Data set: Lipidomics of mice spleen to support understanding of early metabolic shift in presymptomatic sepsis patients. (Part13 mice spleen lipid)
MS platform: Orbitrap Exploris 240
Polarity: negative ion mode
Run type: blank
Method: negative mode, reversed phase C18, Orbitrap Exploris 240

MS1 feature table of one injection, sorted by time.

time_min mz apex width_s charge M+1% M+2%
7.46 511.962 2.8e4 57 - - -
7.46 227.491 2.3e4 15 - - -
7.47 309.895 3.7e4 11 - - -
7.47 745.137 3.1e4 5 - - -
7.47 521.846 2.9e4 14 - - -
7.47 247.983 2.6e4 5 - - -
7.47 250.981 2.6e4 29 - - -
7.47 234.912 2.4e4 18 - - -
7.47 299.919 2.3e4 6 - - -
7.48 569.846 2.6e4 38 - - -
7.49 515.115 2.9e4 13 - - -
7.49 500.845 2.3e4 6 - - -
7.51 240.059 4.0e4 14 - - -
7.51 748.743 3.6e4 6 - - -
7.51 246.892 2.3e4 7 - - -
7.53 687.773 5.0e4 5 - - -
7.53 320.875 2.4e4 38 - - -
7.53 212.947 2.3e4 13 - - -
7.54 437.848 3.1e4 9 - - -
7.54 514.833 2.3e4 40 - - -
7.54 225.025 2.2e4 20 - - -
7.55 208.936 3.2e4 23 - - -
7.55 308.936 3.1e4 104 - - -
7.55 577.085 2.9e4 23 - - -
7.55 462.116 2.8e4 29 - - -
7.55 712.838 2.7e4 13 - - -
7.56 544.184 2.5e4 5 - - -
7.56 258.916 2.4e4 19 - - -
7.57 503.066 3.7e4 9 - - -
7.57 712.775 2.9e4 23 - - -
7.58 914.028 5.4e4 14 1 59 52
7.58 343.910 3.6e4 40 - - -
7.58 246.965 2.2e4 4 - - -
7.59 457.879 3.2e4 24 - - -
7.60 912.030 4.5e4 14 - - -
7.60 379.156 2.3e4 7 - - -
7.61 913.032 4.6e4 12 - - -
7.61 223.848 3.1e4 33 - - -
7.62 903.136 3.2e4 16 - - -
7.62 556.815 2.8e4 6 - - -
7.62 879.214 2.7e4 13 - - -
7.62 280.941 2.3e4 13 - - -
7.64 508.815 3.6e4 6 - - -
7.64 247.840 3.0e4 19 - - -
7.64 447.923 2.5e4 8 - - -
7.64 323.997 2.4e4 7 - - -
7.65 253.773 3.3e4 13 - - -
7.65 460.875 2.4e4 15 - - -
7.65 304.939 2.3e4 29 - - -
7.66 631.818 3.3e4 8 - - -
7.66 447.972 3.0e4 14 - - -
7.67 903.999 3.3e4 9 - - -
7.67 506.132 2.4e4 22 - - -
7.68 255.770 4.2e4 36 - - -
7.68 661.998 2.6e4 19 - - -
7.69 513.169 2.8e4 23 - - -
7.69 201.822 2.4e4 27 - - -
7.69 280.905 2.4e4 23 - - -
7.71 445.084 3.2e4 7 - - -
7.71 503.066 2.6e4 21 - - -
7.71 281.854 2.4e4 16 - - -
7.72 227.495 2.6e4 25 - - -
7.72 603.809 2.6e4 12 - - -
7.72 462.879 2.5e4 9 - - -
7.72 257.768 2.3e4 12 - - -
7.72 712.838 2.2e4 4 - - -
7.75 479.800 2.5e4 5 - - -
7.76 804.197 3.6e4 54 - - -
7.78 300.004 2.5e4 4 - - -
7.79 722.795 3.6e4 40 - - -
7.79 203.060 3.0e4 38 - - -
7.79 582.817 2.9e4 9 - - -
7.80 441.892 3.5e4 19 - - -
7.80 390.873 2.8e4 15 - - -
7.80 243.947 2.5e4 23 - - -
7.82 367.906 2.4e4 20 - - -
7.83 660.000 3.1e4 19 - - -
7.83 696.794 2.4e4 13 - - -
7.83 460.875 2.4e4 19 - - -
7.83 670.029 2.4e4 11 - - -
7.85 564.830 2.5e4 11 - - -
7.85 619.223 2.3e4 26 - - -
7.87 299.919 2.8e4 22 - - -
7.88 309.895 2.9e4 20 - - -
7.88 221.850 2.8e4 46 - - -
7.88 277.821 2.5e4 27 - - -
7.88 436.877 2.4e4 5 - - -
7.89 385.892 2.4e4 5 - - -
7.89 424.843 2.3e4 10 - - -
7.91 420.068 3.5e4 19 - - -
7.91 238.872 2.3e4 6 - - -
7.91 521.846 2.3e4 9 - - -
7.91 458.861 2.3e4 8 - - -
7.92 842.728 2.3e4 4 - - -
7.94 234.912 2.7e4 26 - - -
7.97 680.757 2.7e4 6 - - -
7.97 328.881 2.6e4 7 - - -
7.97 544.184 2.4e4 8 - - -
7.98 244.849 2.8e4 36 - - -
7.98 693.791 2.7e4 13 - - -
7.98 462.880 2.6e4 3 - - -
7.98 609.826 2.3e4 5 - - -
7.98 257.768 2.3e4 16 - - -
7.99 836.777 3.0e4 22 - - -
7.99 569.846 2.4e4 17 - - -
8.00 877.214 3.4e4 9 - - -
8.00 514.833 2.3e4 13 - - -
8.00 309.174 2.3e4 7 - - -
8.01 492.898 4.8e4 20 - - -
8.01 436.816 2.6e4 13 - - -
8.01 577.084 2.5e4 3 - - -
8.01 262.857 2.3e4 14 - - -
8.02 441.892 2.4e4 9 - - -
8.03 233.930 2.2e4 46 - - -
8.05 457.879 3.0e4 27 - - -
8.05 603.809 2.5e4 5 - - -
8.05 231.878 2.3e4 10 - - -
8.06 631.818 2.6e4 28 - - -
8.06 635.760 2.5e4 14 - - -
8.07 504.803 2.8e4 15 - - -
8.07 565.281 2.6e4 5 - - -
8.07 595.122 2.4e4 9 - - -
8.07 616.839 2.2e4 6 - - -
8.08 306.919 3.6e4 11 - - -
8.08 1045.119 3.2e4 5 - - -
8.08 221.852 2.5e4 5 - - -
8.08 513.169 2.3e4 6 - - -
8.09 1050.151 3.9e4 9 - - -
8.09 1066.070 3.4e4 5 1 75 -
8.09 955.232 2.4e4 3 - - -
8.09 560.886 2.3e4 5 - - -
8.10 1052.148 2.6e4 3 - - -
8.11 462.879 2.6e4 7 - - -
8.11 491.830 2.4e4 4 - - -
8.12 589.833 2.6e4 18 - - -
8.12 564.829 2.5e4 28 - - -
8.12 361.889 2.4e4 22 - - -
8.12 680.754 2.4e4 3 - - -
8.12 318.851 2.3e4 15 - - -
8.12 458.861 2.3e4 8 - - -
8.13 518.832 3.6e4 48 - - -
8.13 208.936 3.2e4 18 - - -
8.13 238.858 2.6e4 8 - - -
8.13 393.171 2.3e4 7 - - -
8.14 515.115 2.5e4 28 - - -
8.15 659.999 2.9e4 5 - - -
8.15 436.877 2.8e4 7 - - -
8.17 410.812 4.6e4 20 - - -
8.17 577.084 3.9e4 13 - - -
8.18 628.250 3.4e4 8 - - -
8.18 315.833 2.5e4 10 - - -
8.18 257.955 2.4e4 11 - - -
8.18 298.156 2.4e4 8 - - -
8.19 744.139 4.1e4 32 1 66 -
8.19 596.009 4.0e4 11 - - -
8.19 309.895 3.8e4 20 - - -
8.19 238.872 2.8e4 14 - - -
8.19 535.289 2.6e4 11 - - -
8.19 503.066 2.6e4 9 - - -
8.19 576.175 2.5e4 5 - - -
8.19 201.822 2.3e4 19 - - -
8.20 617.226 4.7e4 34 - - -
8.20 798.558 3.3e4 9 - - -
8.20 227.495 3.2e4 5 - - -
8.20 213.870 2.7e4 30 - - -
8.21 456.132 5.2e4 15 - - -
8.21 1001.567 5.1e4 7 1 99 -
8.21 985.523 4.8e4 6 - - -
8.21 988.531 4.8e4 9 - - -
8.21 626.253 4.6e4 19 - - -
8.21 1012.531 3.0e4 5 - - -
8.21 229.881 3.0e4 12 - - -
8.22 274.960 5.1e4 7 - - -
8.22 505.137 4.6e4 23 - - -
8.22 882.575 4.3e4 6 - - -
8.22 354.913 3.9e4 8 - - -
8.22 521.990 3.5e4 65 - - -
8.22 454.134 2.5e4 23 - - -
8.22 248.850 2.5e4 13 - - -
8.22 448.099 2.4e4 20 - - -
8.23 493.111 4.8e4 26 - - -
8.23 1056.517 4.6e4 9 - - -
8.23 911.585 4.0e4 6 - - -
8.23 944.547 3.1e4 4 - - -
8.23 949.552 3.0e4 4 - - -
8.23 208.937 2.9e4 11 - - -
8.23 490.112 2.4e4 6 - - -
8.24 495.108 4.9e4 24 - - -
8.24 1125.509 4.1e4 12 - - -
8.24 881.565 4.1e4 11 - - -
8.24 223.899 3.7e4 29 - - -
8.24 627.254 2.9e4 5 - - -
8.24 500.141 2.9e4 18 - - -
8.24 491.830 2.9e4 6 - - -
8.24 227.932 2.8e4 6 - - -
8.24 231.878 2.5e4 16 - - -
8.24 514.833 2.4e4 5 - - -
8.24 1124.503 2.4e4 7 - - -
8.24 222.028 2.3e4 12 - - -
8.25 917.536 5.4e4 7 - - -
8.25 804.196 3.8e4 11 - - -
8.25 315.075 3.6e4 19 - - -
8.25 273.881 3.4e4 9 - - -
8.25 299.905 3.0e4 37 - - -
8.25 576.174 2.8e4 5 - - -
8.25 281.950 2.5e4 11 - - -
8.25 504.864 2.4e4 11 - - -
8.25 238.858 2.3e4 15 - - -
8.26 814.594 5.3e4 11 1 64 -
8.26 315.965 4.6e4 63 - - -
8.26 279.857 3.8e4 25 - - -
8.26 544.184 2.8e4 21 - - -
8.26 420.068 2.8e4 15 - - -
8.26 479.800 2.5e4 9 - - -
8.27 203.978 3.5e4 52 - - -
8.29 789.575 4.0e4 10 - - -
8.29 506.132 2.8e4 13 - - -
8.29 331.979 2.7e4 14 - - -
8.29 517.112 2.4e4 7 - - -
8.30 513.169 4.2e4 13 - - -
8.30 388.874 3.7e4 36 - - -
8.30 410.899 2.8e4 7 - - -
8.30 563.832 2.7e4 12 - - -
8.30 304.940 2.4e4 11 - - -
8.30 280.905 2.4e4 23 - - -
8.31 256.822 2.3e4 24 - - -
8.32 223.848 2.8e4 57 - - -
8.33 595.121 2.6e4 10 - - -
8.33 631.817 2.4e4 5 - - -
8.34 514.892 3.4e4 11 - - -
8.34 305.900 2.7e4 39 - - -
8.34 320.934 2.5e4 5 - - -
8.35 241.758 2.8e4 12 - - -
8.39 551.799 3.3e4 68 - - -
8.40 379.156 2.8e4 11 - - -
8.40 712.773 2.7e4 30 - - -
8.40 525.866 2.6e4 11 - - -
8.40 748.743 2.3e4 17 - - -
8.42 263.772 2.3e4 3 - - -
8.42 241.883 2.3e4 7 - - -
8.43 329.085 2.5e4 8 - - -
8.43 702.808 2.2e4 7 - - -
8.44 774.807 2.8e4 29 - - -
8.44 671.797 2.6e4 8 - - -
8.44 254.916 2.4e4 7 - - -
8.45 201.822 2.7e4 29 - - -
8.45 258.819 2.2e4 7 - - -
8.46 505.802 3.1e4 35 - - -
8.46 879.215 2.7e4 16 - - -
8.47 328.881 2.7e4 52 - - -
8.47 745.138 2.7e4 29 - - -
8.47 306.919 2.5e4 14 - - -
8.47 466.161 2.3e4 19 - - -
8.48 515.115 3.3e4 50 - - -
8.50 366.906 5.4e4 3 - - -
8.50 307.935 5.4e4 8 - - -
8.50 208.977 5.3e4 6 - - -
8.50 370.002 5.0e4 4 - - -
8.50 304.870 4.9e4 5 - - -
8.50 299.919 4.6e4 5 - - -
8.50 293.884 4.5e4 10 - - -
8.50 204.980 4.4e4 5 - - -
8.50 281.950 4.2e4 3 - - -
8.50 262.857 4.0e4 13 - - -
8.50 267.848 3.8e4 29 - - -
8.50 227.492 3.7e4 52 - - -
8.50 332.796 3.7e4 3 - - -
8.50 323.997 3.6e4 50 - - -
8.50 246.965 3.6e4 7 - - -
8.50 233.930 3.5e4 5 - - -
8.50 381.858 3.4e4 50 - - -
8.50 247.983 3.3e4 5 - - -
8.50 400.783 3.2e4 20 - - -
8.50 314.735 3.2e4 15 - - -
8.50 227.931 3.0e4 3 - - -
8.50 564.829 2.6e4 5 - - -
8.50 441.892 2.6e4 41 - - -
8.50 491.829 2.5e4 29 - - -
8.51 322.887 4.4e4 6 - - -
8.51 250.980 4.3e4 4 - - -
8.51 722.795 3.1e4 21 - - -
8.51 576.174 2.5e4 21 - - -
8.51 634.761 2.5e4 27 - - -
8.52 319.889 4.0e4 11 - - -
8.52 429.876 3.6e4 5 - - -
8.52 254.924 3.3e4 6 - - -
8.52 303.913 3.2e4 6 - - -
8.52 299.905 3.0e4 39 - - -
8.52 312.738 3.0e4 4 - - -
8.52 225.025 2.8e4 49 - - -
8.52 307.856 2.5e4 24 - - -
8.52 449.846 2.5e4 3 - - -
8.52 595.121 2.5e4 14 - - -
8.52 312.856 2.4e4 11 - - -
8.52 210.884 2.3e4 6 - - -
8.53 211.949 2.3e4 7 - - -
8.54 603.809 2.9e4 32 - - -
8.54 253.773 2.4e4 46 - - -
8.55 277.821 3.2e4 50 - - -
8.58 878.216 3.1e4 24 - - -
8.61 631.817 3.0e4 13 - - -
8.61 203.060 2.6e4 22 - - -
8.61 411.881 2.3e4 17 - - -
8.62 585.821 2.9e4 7 - - -
8.62 248.849 2.3e4 23 - - -
8.62 520.832 2.3e4 9 - - -
8.65 686.773 2.7e4 24 - - -
8.66 432.857 2.7e4 11 - - -
8.66 227.495 2.2e4 13 - - -
8.67 566.774 2.4e4 17 - - -
8.69 251.787 2.3e4 12 - - -
8.71 315.075 2.7e4 32 - - -
8.71 436.877 2.6e4 21 - - -
8.72 238.875 2.9e4 7 - - -
8.72 577.085 2.6e4 10 - - -
8.72 748.742 2.3e4 6 - - -
8.73 508.816 3.4e4 14 - - -
8.74 242.852 5.1e4 98 - - -
8.74 503.066 3.1e4 7 - - -
8.74 635.759 2.6e4 15 - - -
8.74 460.875 2.3e4 11 - - -
8.75 238.871 3.0e4 5 - - -
8.75 544.841 2.8e4 9 - - -
8.75 454.135 2.4e4 3 - - -
8.75 755.760 2.3e4 18 - - -
8.75 241.758 2.3e4 16 - - -
8.76 255.770 3.8e4 46 - - -
8.76 234.912 3.3e4 21 - - -
8.76 458.861 2.4e4 37 - - -
8.76 619.223 2.3e4 13 - - -
8.78 589.833 2.9e4 30 - - -
8.78 336.931 2.8e4 16 - - -
8.78 466.161 2.5e4 8 - - -
8.79 596.009 2.9e4 22 - - -
8.79 500.141 2.4e4 10 - - -
8.80 462.116 3.5e4 25 - - -
8.80 587.978 3.2e4 13 - - -
8.80 462.879 2.7e4 31 - - -
8.80 564.830 2.4e4 25 - - -
8.81 280.905 2.7e4 49 - - -
8.81 342.824 2.4e4 13 - - -
8.82 224.028 3.5e4 11 - - -
8.82 631.816 3.0e4 4 - - -
8.82 320.875 2.6e4 49 - - -
8.83 254.917 2.7e4 15 - - -
8.83 227.491 2.3e4 21 - - -
8.86 302.899 2.4e4 11 - - -
8.86 745.138 2.3e4 7 - - -
8.88 634.761 2.6e4 17 - - -
8.88 589.833 2.4e4 5 - - -
8.89 312.856 3.3e4 5 - - -
8.90 755.759 2.7e4 5 - - -
8.90 326.904 2.6e4 19 - - -
8.91 238.932 2.4e4 15 - - -
8.91 581.141 2.3e4 7 - - -
8.91 503.066 2.3e4 11 - - -
8.92 748.744 2.9e4 11 - - -
8.93 293.884 2.4e4 17 - - -
8.95 417.078 2.3e4 5 - - -
8.96 213.870 3.6e4 22 - - -
8.96 299.919 2.6e4 8 - - -
8.97 230.766 4.0e4 11 - - -
8.97 774.744 2.3e4 7 - - -
8.99 731.176 3.7e4 128 - - -
8.99 525.866 3.2e4 9 - - -
8.99 836.779 2.6e4 8 - - -
9.00 696.794 2.3e4 47 - - -
9.00 564.148 2.3e4 7 - - -
9.01 234.761 5.4e4 18 - - -
9.02 631.818 2.6e4 9 - - -
9.03 278.828 4.3e4 15 - - -
9.04 566.835 4.4e4 18 - - -
9.04 243.947 3.0e4 44 - - -
9.04 262.857 2.4e4 7 - - -
9.04 232.840 2.3e4 21 - - -
9.04 745.138 2.3e4 15 - - -
9.05 234.912 2.8e4 15 - - -
9.05 281.854 2.5e4 17 - - -
9.06 304.941 3.1e4 4 - - -
9.06 576.174 2.3e4 11 - - -
9.07 257.955 3.2e4 12 - - -
9.07 573.789 2.3e4 23 - - -
9.09 379.935 3.5e4 5 - - -
9.10 693.790 2.7e4 13 - - -
9.11 420.068 3.5e4 35 - - -
9.11 544.184 3.0e4 11 - - -
9.11 331.979 2.4e4 13 - - -
9.12 388.874 3.8e4 38 - - -
9.12 211.949 2.5e4 8 - - -
9.13 379.156 3.1e4 23 - - -
9.13 417.078 2.8e4 7 - - -
9.13 356.910 2.5e4 19 - - -
9.14 462.116 3.2e4 62 - - -
9.15 443.831 3.4e4 16 - - -
9.15 565.281 3.2e4 18 - - -
9.15 508.816 2.4e4 5 - - -
9.15 755.760 2.2e4 13 - - -
9.16 541.839 3.2e4 27 - - -
9.16 460.875 2.4e4 18 - - -
9.17 877.215 3.2e4 74 1 70 -
